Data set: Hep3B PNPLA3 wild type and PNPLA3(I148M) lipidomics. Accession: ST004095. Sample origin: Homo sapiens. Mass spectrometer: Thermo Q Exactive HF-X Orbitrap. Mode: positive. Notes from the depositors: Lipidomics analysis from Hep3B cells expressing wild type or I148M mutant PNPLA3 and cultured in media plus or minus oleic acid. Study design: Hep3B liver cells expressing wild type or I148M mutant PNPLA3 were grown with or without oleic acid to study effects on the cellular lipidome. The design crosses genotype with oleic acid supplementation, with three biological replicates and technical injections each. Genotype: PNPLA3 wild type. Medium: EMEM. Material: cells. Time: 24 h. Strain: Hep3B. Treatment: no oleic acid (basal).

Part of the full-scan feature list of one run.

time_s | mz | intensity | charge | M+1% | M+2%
1297 | 603.534 | 2.0e6 | - | - | -
1297 | 906.357 | 1.1e6 | - | - | -
1297 | 725.609 | 8.8e5 | - | - | -
1297 | 916.910 | 8.2e5 | - | - | -
1297 | 512.300 | 7.7e5 | - | - | -
1298 | 898.917 | 3.9e6 | 1 | 66 | -
1298 | 914.885 | 3.7e6 | 1 | 68 | -
1298 | 226.714 | 1.2e6 | - | - | -
1298 | 452.394 | 9.9e5 | - | - | -
1298 | 408.368 | 9.2e5 | - | - | -
1298 | 900.901 | 8.8e5 | - | - | -
1298 | 743.677 | 5.5e5 | - | - | -
1299 | 577.519 | 6.7e6 | 1 | 32 | -
1299 | 1800.618 | 2.8e6 | - | - | -
1299 | 949.897 | 2.5e6 | - | - | -
1299 | 1802.625 | 2.1e6 | - | - | -
1299 | 226.708 | 1.4e6 | - | - | -
1299 | 1018.973 | 1.1e6 | - | - | -
1299 | 639.581 | 9.8e5 | - | - | -
1300 | 713.655 | 1.2e6 | - | - | -
1300 | 226.958 | 1.0e6 | - | - | -
1300 | 1079.945 | 8.8e5 | - | - | -
1301 | 873.240 | 2.9e6 | - | - | -
1301 | 888.522 | 2.6e6 | - | - | -
1301 | 874.230 | 2.0e6 | - | - | -
1301 | 889.540 | 1.7e6 | - | - | -
1301 | 702.536 | 1.2e6 | - | - | -
1301 | 717.613 | 9.0e5 | - | - | -
1301 | 400.321 | 8.0e5 | - | - | -
1301 | 290.269 | 7.2e5 | - | - | -
1302 | 901.762 | 6.8e6 | 1 | 52 | -
1302 | 1010.910 | 5.9e6 | 1 | 81 | -
1302 | 551.503 | 5.6e6 | 1 | 33 | -
1302 | 923.881 | 2.0e6 | - | - | -
1302 | 220.204 | 1.1e6 | - | - | -
1302 | 644.494 | 1.0e6 | - | - | -
1302 | 688.521 | 8.7e5 | - | - | -
1302 | 628.499 | 8.5e5 | - | - | -
1303 | 1338.272 | 4.3e6 | 1 | 91 | 43
1303 | 663.608 | 1.2e6 | - | - | -
1303 | 681.483 | 1.0e6 | - | - | -
1303 | 1531.430 | 9.4e5 | - | - | -
1303 | 1005.859 | 9.3e5 | 1 | 79 | -
1304 | 1300.262 | 4.0e6 | 1 | 79 | -
1304 | 680.634 | 2.9e6 | - | - | -
1304 | 1353.295 | 2.3e6 | 1 | 60 | -
1304 | 758.681 | 2.0e6 | - | - | -
1304 | 759.675 | 2.0e6 | - | - | -
1304 | 664.457 | 2.0e6 | - | - | -
1304 | 1316.296 | 4.9e6 | 1 | 103 | -
1304 | 674.671 | 4.8e6 | - | - | -
1304 | 1982.915 | 3.5e6 | - | - | -
1304 | 214.386 | 2.5e6 | - | - | -
1304 | 496.421 | 9.9e5 | - | - | -
1304 | 672.526 | 7.8e5 | - | - | -
1305 | 1309.251 | 6.4e6 | 1 | 103 | 44
1305 | 273.257 | 6.0e6 | 1 | 22 | -
1305 | 201.164 | 4.5e6 | 1 | 12 | -
1305 | 1331.228 | 2.7e6 | 1 | 100 | -
1305 | 245.226 | 2.5e6 | - | - | -
1305 | 205.195 | 2.2e6 | - | - | -
1305 | 255.210 | 1.6e6 | - | - | -
1305 | 658.650 | 1.5e6 | - | - | -
1305 | 207.210 | 1.4e6 | - | - | -
1305 | 241.195 | 9.3e5 | - | - | -
1305 | 615.487 | 7.8e5 | - | - | -
1306 | 233.226 | 5.6e6 | 1 | 22 | -
1306 | 247.242 | 5.5e6 | 1 | 22 | -
1306 | 229.195 | 5.4e6 | 1 | 23 | -
1306 | 203.179 | 4.5e6 | 1 | 19 | -
1306 | 217.195 | 3.9e6 | 1 | 21 | 24
1306 | 261.257 | 3.7e6 | - | - | -
1306 | 219.211 | 3.6e6 | 1 | 21 | -
1306 | 313.288 | 3.6e6 | 1 | 30 | -
1306 | 285.257 | 2.2e6 | - | - | -
1306 | 299.273 | 2.1e6 | - | - | -
1306 | 327.304 | 2.0e6 | - | - | -
1306 | 1352.293 | 2.0e6 | - | - | -
1306 | 219.760 | 1.8e6 | - | - | -
1306 | 219.872 | 1.3e6 | - | - | -
1306 | 219.649 | 1.2e6 | - | - | -
1306 | 231.210 | 1.2e6 | - | - | -
1306 | 262.261 | 1.2e6 | - | - | -
1306 | 219.767 | 1.1e6 | - | - | -
1306 | 271.242 | 1.0e6 | - | - | -
1306 | 302.793 | 9.9e5 | - | - | -
1306 | 249.257 | 8.3e5 | - | - | -
1307 | 371.433 | 4.5e6 | - | - | -
1307 | 367.286 | 4.5e6 | - | - | -
1307 | 651.607 | 2.0e6 | - | - | -
1307 | 221.226 | 1.8e6 | - | - | -
1307 | 218.978 | 1.8e6 | - | - | -
1307 | 235.242 | 1.6e6 | - | - | -
1307 | 368.281 | 1.4e6 | - | - | -
1307 | 219.089 | 1.3e6 | - | - | -
1307 | 372.446 | 1.2e6 | - | - | -
1307 | 739.703 | 9.9e5 | - | - | -
1307 | 975.903 | 7.2e5 | - | - | -
1307 | 665.460 | 6.5e5 | - | - | -
1308 | 673.588 | 3.3e6 | 1 | 57 | -
1308 | 313.321 | 2.0e6 | - | - | -
1308 | 369.477 | 1.3e6 | - | - | -
1308 | 218.866 | 1.3e6 | - | - | -
1308 | 689.563 | 1.3e6 | - | - | -
1309 | 1324.181 | 3.4e6 | 1 | 110 | -
1309 | 1034.910 | 1.4e6 | 1 | 102 | -
1309 | 1996.854 | 1.2e6 | - | - | -
1309 | 438.379 | 1.0e6 | - | - | -
1309 | 273.185 | 1.0e6 | - | - | -
1310 | 998.910 | 2.8e6 | 1 | 56 | -
1310 | 1062.941 | 1.8e6 | 1 | 76 | -
1310 | 1333.247 | 1.3e6 | 1 | 101 | -
1310 | 925.819 | 1.3e6 | 1 | 64 | -
1310 | 681.484 | 1.0e6 | - | - | -
1310 | 420.318 | 1.0e6 | - | - | -
1310 | 852.799 | 7.1e5 | - | - | -
1310 | 403.232 | 6.3e5 | - | - | -
1311 | 1300.262 | 6.2e6 | 1 | 98 | -
1311 | 1276.190 | 3.2e6 | 1 | 72 | -
1311 | 1299.178 | 1.5e6 | - | - | -
1311 | 708.609 | 7.2e5 | - | - | -
1311 | 424.363 | 6.3e5 | - | - | -
1312 | 1925.856 | 2.8e6 | 1 | 64 | -
1312 | 993.936 | 2.6e6 | 1 | 98 | 37
1312 | 737.696 | 2.0e6 | 1 | 65 | -
1312 | 386.377 | 1.4e6 | - | - | -
1312 | 625.591 | 7.4e5 | - | - | -
1312 | 705.637 | 5.4e5 | - | - | -
1313 | 1896.750 | 5.3e6 | 1 | 142 | 87
1313 | 210.306 | 4.3e6 | - | - | -
1313 | 1272.154 | 4.3e6 | 1 | 112 | 50
1313 | 1931.819 | 3.5e6 | 1 | 150 | -
1313 | 210.417 | 3.2e6 | - | - | -
1313 | 210.194 | 2.7e6 | 3 | 56 | -
1313 | 210.312 | 1.8e6 | - | - | -
1313 | 301.289 | 1.4e6 | - | - | -
1313 | 210.424 | 1.3e6 | - | - | -
1313 | 210.201 | 1.2e6 | 3 | 55 | -
1313 | 367.336 | 8.5e5 | - | - | -
1313 | 433.331 | 6.2e5 | - | - | -
1313 | 1292.218 | 6.0e5 | - | - | -
1314 | 419.315 | 3.4e6 | - | - | -
1314 | 864.838 | 2.0e6 | 1 | 66 | -
1314 | 391.284 | 1.3e6 | - | - | -
1314 | 723.511 | 1.2e6 | - | - | -
1314 | 1997.859 | 1.1e6 | - | - | -
1314 | 725.608 | 9.0e5 | - | - | -
1314 | 1290.207 | 9.0e5 | - | - | -
1314 | 672.525 | 8.0e5 | - | - | -
1314 | 571.461 | 7.3e5 | - | - | -
1315 | 663.453 | 4.5e6 | - | - | -
1315 | 751.636 | 3.1e6 | 1 | 55 | -
1315 | 1008.896 | 2.2e6 | 1 | 96 | -
1315 | 680.480 | 2.0e6 | - | - | -
1315 | 730.660 | 1.3e6 | - | - | -
1315 | 824.769 | 9.3e5 | - | - | -
1315 | 408.368 | 6.8e5 | - | - | -
1316 | 1036.925 | 2.9e6 | 1 | 76 | -
1316 | 1281.219 | 1.8e6 | 1 | 105 | 53
1316 | 603.534 | 1.3e6 | - | - | -
1316 | 1398.286 | 1.3e6 | - | - | -
1316 | 1005.857 | 1.1e6 | - | - | -
1316 | 556.442 | 1.1e6 | - | - | -
1316 | 663.641 | 7.5e5 | - | - | -
1316 | 394.353 | 6.9e5 | - | - | -
1316 | 290.269 | 6.8e5 | - | - | -
1317 | 991.865 | 6.8e6 | 1 | 77 | 32
1317 | 687.629 | 6.5e6 | 1 | 40 | -
1317 | 1010.910 | 5.7e6 | 1 | 76 | -
1317 | 1014.931 | 4.2e6 | 1 | 37 | -
1317 | 1042.935 | 2.3e6 | 1 | 70 | -
1317 | 1007.840 | 1.9e6 | 1 | 61 | -
1317 | 952.250 | 1.6e6 | - | - | -
1317 | 969.659 | 1.5e6 | 1 | 72 | -
1317 | 953.240 | 1.2e6 | - | - | -
1317 | 714.657 | 5.8e5 | - | - | -
1317 | 1585.486 | 5.6e5 | - | - | -
1318 | 1016.919 | 6.4e6 | 1 | 74 | 37
1318 | 981.823 | 4.7e6 | 1 | 70 | 23
1318 | 577.518 | 4.6e6 | 1 | 42 | -
1318 | 1903.758 | 3.8e6 | 1 | 134 | 107
1318 | 1929.773 | 1.6e6 | 1 | 160 | -
1318 | 719.649 | 1.2e6 | - | - | -
1318 | 527.435 | 6.6e5 | - | - | -
1319 | 961.806 | 1.8e6 | - | - | -
1319 | 659.599 | 8.4e5 | - | - | -
1319 | 1947.845 | 8.0e5 | - | - | -
1319 | 240.219 | 7.8e5 | - | - | -
1319 | 890.854 | 7.2e5 | - | - | -
1319 | 891.856 | 6.9e5 | - | - | -
1319 | 240.226 | 6.3e5 | - | - | -
1319 | 295.226 | 6.2e5 | - | - | -
1320 | 1295.234 | 4.7e6 | 1 | 86 | 44
1320 | 551.503 | 2.8e6 | 1 | 39 | -
1320 | 1310.251 | 2.6e6 | 1 | 41 | -
1320 | 1877.741 | 2.5e6 | 1 | 153 | 105
1320 | 702.650 | 2.2e6 | 1 | 49 | -
1320 | 338.341 | 1.4e6 | - | - | -
1320 | 1599.495 | 1.3e6 | 1 | 153 | 83
1320 | 371.368 | 1.2e6 | - | - | -
